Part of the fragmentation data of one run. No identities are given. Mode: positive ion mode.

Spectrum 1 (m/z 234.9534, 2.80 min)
173.044, 11
175.063, 12
181.042, 14
198.925, 12
199.930, 12
207.056, 13
216.943, 15
219.064, 14
221.069, 12
234.951, 100

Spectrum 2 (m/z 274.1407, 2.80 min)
193.062, 45
206.910, 39
207.031, 33
230.933, 40
234.953, 36
236.922, 43
237.033, 34
237.183, 39
239.924, 49
274.143, 100

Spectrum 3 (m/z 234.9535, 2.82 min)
97.992, 6
101.062, 7
183.976, 7
189.966, 8
198.934, 18
204.006, 7
218.113, 7
219.052, 9
225.068, 11
234.953, 100

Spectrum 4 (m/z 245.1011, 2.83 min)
116.041, 5
167.023, 6
178.018, 5
188.048, 10
194.949, 7
199.089, 7
223.910, 5
228.966, 5
237.137, 7
245.100, 100

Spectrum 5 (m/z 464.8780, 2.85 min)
368.893, 40
374.837, 32
392.827, 41
410.836, 30
428.853, 87
430.851, 33
434.395, 36
446.862, 100
447.862, 30
464.879, 89

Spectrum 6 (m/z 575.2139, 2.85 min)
157.055, 6
157.082, 17
206.945, 6
234.080, 5
438.788, 8
449.825, 6
556.105, 6
572.324, 60
572.841, 5
575.209, 100

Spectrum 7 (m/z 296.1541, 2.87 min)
127.040, 9
133.089, 14
181.047, 17
182.055, 7
219.016, 7
219.099, 13
219.918, 8
237.070, 7
239.089, 8
296.151, 100

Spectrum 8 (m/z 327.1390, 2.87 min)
181.052, 27
207.060, 13
233.070, 36
251.077, 25
277.099, 18
295.112, 22
304.136, 100
308.138, 12
321.120, 23
327.141, 20

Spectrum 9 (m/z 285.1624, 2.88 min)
127.041, 57
157.096, 63
181.049, 57
185.903, 53
229.913, 100
253.910, 79
256.944, 60
273.046, 55
276.951, 55
283.149, 52

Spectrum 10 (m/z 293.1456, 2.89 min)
157.082, 22
158.087, 13
167.072, 10
207.050, 13
224.891, 13
226.896, 10
232.859, 11
271.131, 12
277.095, 12
293.146, 100

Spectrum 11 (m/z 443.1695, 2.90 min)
144.100, 7
237.124, 7
271.077, 8
272.905, 6
286.052, 7
379.973, 7
394.310, 8
431.733, 7
437.522, 9
443.168, 100

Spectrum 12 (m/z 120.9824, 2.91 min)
79.016, 11
84.960, 100
85.006, 8
88.032, 13
90.947, 2
95.043, 12
102.022, 7
102.970, 77
104.015, 8
120.983, 39

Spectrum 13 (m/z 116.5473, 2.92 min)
97.494, 32
114.044, 100
114.524, 19

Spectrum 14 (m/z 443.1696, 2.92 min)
102.092, 17
202.102, 18
288.850, 16
371.399, 23
375.212, 13
407.214, 15
413.497, 20
425.211, 14
441.662, 18
443.166, 100

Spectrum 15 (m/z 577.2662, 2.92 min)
95.050, 20
157.086, 100
158.089, 29
319.913, 24
323.880, 26
393.209, 19
406.024, 25
441.234, 20
443.160, 21
575.198, 28

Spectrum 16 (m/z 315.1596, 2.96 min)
166.084, 10
173.027, 9
233.077, 10
264.903, 14
275.089, 10
277.091, 12
287.910, 10
293.140, 16
312.925, 14
315.156, 100

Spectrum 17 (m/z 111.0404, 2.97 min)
79.020, 100
87.001, 25
88.019, 22
91.025, 26
97.032, 18
99.018, 17

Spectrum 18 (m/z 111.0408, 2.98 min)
79.021, 31
88.024, 100
89.024, 26
89.042, 7
92.987, 27
97.030, 52
100.033, 30

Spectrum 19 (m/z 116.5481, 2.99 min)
76.625, 19
106.498, 100
106.541, 39

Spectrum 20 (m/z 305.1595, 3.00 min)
137.056, 10
181.054, 13
191.062, 12
195.102, 9
201.010, 8
212.927, 7
235.903, 10
249.925, 10
292.899, 8
305.158, 100

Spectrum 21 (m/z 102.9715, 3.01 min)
84.962, 100
91.026, 28
97.028, 38
102.970, 17

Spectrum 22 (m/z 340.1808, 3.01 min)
177.112, 2
188.103, 2
234.192, 2
315.659, 2
316.166, 2
320.892, 2
322.912, 2
337.669, 2
338.174, 3
340.178, 100

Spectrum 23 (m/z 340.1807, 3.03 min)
167.070, 6
219.087, 6
227.873, 9
294.125, 6
297.070, 6
316.149, 6
338.113, 6
338.166, 6
338.680, 10
340.178, 100

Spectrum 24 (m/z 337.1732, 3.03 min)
157.086, 7
177.112, 10
181.048, 8
262.124, 5
290.898, 9
300.893, 5
315.674, 5
329.185, 9
329.688, 7
337.169, 100

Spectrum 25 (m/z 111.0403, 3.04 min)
74.989, 12
79.083, 42
82.901, 6
87.004, 33
88.026, 100
91.028, 32
92.952, 28
97.028, 26

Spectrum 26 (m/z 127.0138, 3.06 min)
84.962, 100
99.004, 32
114.042, 24
117.022, 30
120.035, 14
120.985, 24
127.015, 38

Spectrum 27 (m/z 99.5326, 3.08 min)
79.019, 100
82.019, 11
88.024, 31
97.033, 92

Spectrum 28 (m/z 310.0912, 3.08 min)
167.072, 50
201.004, 25
205.086, 35
227.020, 43
247.044, 26
252.955, 31
263.102, 34
266.096, 29
270.873, 26
310.088, 100

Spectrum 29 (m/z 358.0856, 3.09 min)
89.061, 50
133.087, 50
177.111, 50
233.069, 43
262.125, 44
277.093, 38
310.088, 100
321.128, 51
337.168, 90
351.199, 72

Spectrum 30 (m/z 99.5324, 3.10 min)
79.019, 100
88.890, 6
97.006, 28

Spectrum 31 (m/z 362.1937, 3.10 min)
133.089, 8
227.059, 7
245.067, 12
263.080, 21
265.917, 6
351.388, 7
351.701, 7
359.691, 9
360.182, 9
362.190, 100

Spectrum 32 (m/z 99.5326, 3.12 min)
78.950, 30
79.018, 100
80.992, 24
82.013, 23
88.024, 91
88.043, 14
97.031, 86

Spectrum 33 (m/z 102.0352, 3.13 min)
84.961, 100
88.026, 22
97.028, 21

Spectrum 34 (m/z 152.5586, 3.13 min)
97.003, 46
105.033, 64
109.065, 71
125.003, 100

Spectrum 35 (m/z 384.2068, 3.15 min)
89.061, 2
133.086, 1
166.089, 2
188.105, 2
257.072, 1
368.879, 1
373.718, 2
381.696, 7
382.201, 5
384.204, 100

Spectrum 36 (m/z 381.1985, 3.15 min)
133.087, 9
144.076, 5
188.102, 4
218.098, 4
262.128, 5
278.095, 4
359.183, 9
359.686, 6
373.219, 12
381.196, 100

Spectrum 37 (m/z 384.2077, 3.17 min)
133.084, 15
133.116, 7
210.126, 12
272.896, 8
310.042, 8
335.077, 9
346.896, 20
353.094, 7
373.720, 8
384.206, 100

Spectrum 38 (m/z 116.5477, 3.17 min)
115.005, 100

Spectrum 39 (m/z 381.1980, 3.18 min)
157.082, 100
193.090, 78
215.048, 79
254.064, 70
269.927, 83
293.167, 69
294.040, 83
336.913, 71
349.875, 72
364.313, 70

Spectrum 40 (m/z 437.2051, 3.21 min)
189.042, 14
233.068, 20
251.080, 22
277.096, 32
303.111, 13
392.681, 13
403.205, 24
414.202, 100
414.703, 45
415.204, 14

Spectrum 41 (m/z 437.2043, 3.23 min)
131.092, 35
174.073, 34
197.091, 40
207.054, 40
238.958, 37
278.934, 37
317.900, 44
356.827, 38
414.205, 100
414.697, 92

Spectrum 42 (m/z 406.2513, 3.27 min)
89.061, 100
133.082, 62
134.095, 30
165.139, 19
177.113, 41
238.870, 22
239.151, 20
387.077, 18
388.886, 46
389.884, 22

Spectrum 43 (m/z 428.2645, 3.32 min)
89.062, 49
107.070, 10
131.072, 13
133.086, 100
134.089, 17
177.113, 97
221.137, 28
239.145, 15
283.172, 14
349.379, 9

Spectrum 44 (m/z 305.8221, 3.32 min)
130.998, 18
174.075, 19
213.927, 23
240.108, 20
274.927, 18
277.100, 22
286.068, 18
286.932, 20
289.009, 20
305.824, 100

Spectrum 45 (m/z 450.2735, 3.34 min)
89.061, 50
133.086, 100
155.099, 12
164.104, 7
177.112, 52
178.116, 11
221.139, 30
239.147, 11
283.173, 8
327.200, 11

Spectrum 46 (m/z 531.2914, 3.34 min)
234.078, 8
367.387, 8
387.199, 6
466.876, 6
488.240, 15
507.481, 13
528.291, 10
528.776, 18
529.268, 10
531.286, 100

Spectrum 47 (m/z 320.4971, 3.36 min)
89.062, 78
189.046, 94
206.880, 57
207.051, 72
218.096, 52
233.068, 100
240.110, 78
251.082, 98
262.125, 73
277.093, 54

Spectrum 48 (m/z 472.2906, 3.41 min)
89.062, 48
133.086, 100
134.089, 24
155.103, 16
175.094, 27
177.112, 89
243.152, 12
265.166, 27
309.206, 18
428.840, 12

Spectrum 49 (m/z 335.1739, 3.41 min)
89.063, 5
183.076, 6
189.043, 4
196.085, 7
233.072, 5
234.079, 6
251.082, 7
277.095, 5
333.062, 100
335.173, 78

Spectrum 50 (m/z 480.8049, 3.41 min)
89.061, 44
133.087, 100
177.111, 32
221.140, 24
254.149, 14
283.176, 47
327.201, 17
446.867, 17
464.877, 40
479.243, 17

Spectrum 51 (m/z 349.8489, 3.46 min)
89.061, 17
133.087, 18
189.044, 16
210.117, 14
243.876, 12
251.074, 16
277.090, 15
311.098, 15
332.880, 14
349.846, 100

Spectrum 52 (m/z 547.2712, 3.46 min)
89.065, 44
233.070, 65
247.178, 44
259.084, 40
392.693, 57
480.247, 51
502.750, 62
514.276, 84
524.263, 100
529.304, 46

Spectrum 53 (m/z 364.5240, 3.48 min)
89.060, 37
133.084, 34
189.043, 51
205.091, 35
207.054, 60
218.098, 71
233.071, 100
251.080, 90
277.098, 88
284.142, 52

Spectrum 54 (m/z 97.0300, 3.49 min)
78.997, 100

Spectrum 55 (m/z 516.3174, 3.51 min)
133.083, 100
157.081, 32
177.117, 41
261.906, 39
277.090, 44
446.679, 34
456.498, 35
464.314, 34
507.496, 58
508.853, 32

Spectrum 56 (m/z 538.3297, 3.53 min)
89.060, 46
131.070, 8
133.086, 100
155.101, 10
175.097, 11
177.113, 56
221.140, 28
239.151, 15
243.150, 10
283.176, 9

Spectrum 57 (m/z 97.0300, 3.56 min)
90.948, 100

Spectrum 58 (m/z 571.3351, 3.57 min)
87.046, 13
89.059, 37
133.086, 100
177.113, 31
178.114, 9
188.109, 9
254.141, 21
283.175, 20
554.269, 8
571.342, 19

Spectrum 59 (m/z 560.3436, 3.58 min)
89.061, 18
124.085, 18
133.086, 100
163.040, 20
177.112, 71
216.950, 20
221.144, 18
283.175, 22
353.222, 17
496.322, 17

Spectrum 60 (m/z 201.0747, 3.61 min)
95.085, 6
108.084, 8
159.105, 6
176.983, 5
180.012, 2
191.071, 8
201.074, 100

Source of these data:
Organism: Homo sapiens
MS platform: maXis
Method: C18 reverse phase, ESI positive, maXis
Material: facial skin swab
Clinical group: healthy
Extract: ethanol-water 1:1
Study: Shiseido skin samples
Repository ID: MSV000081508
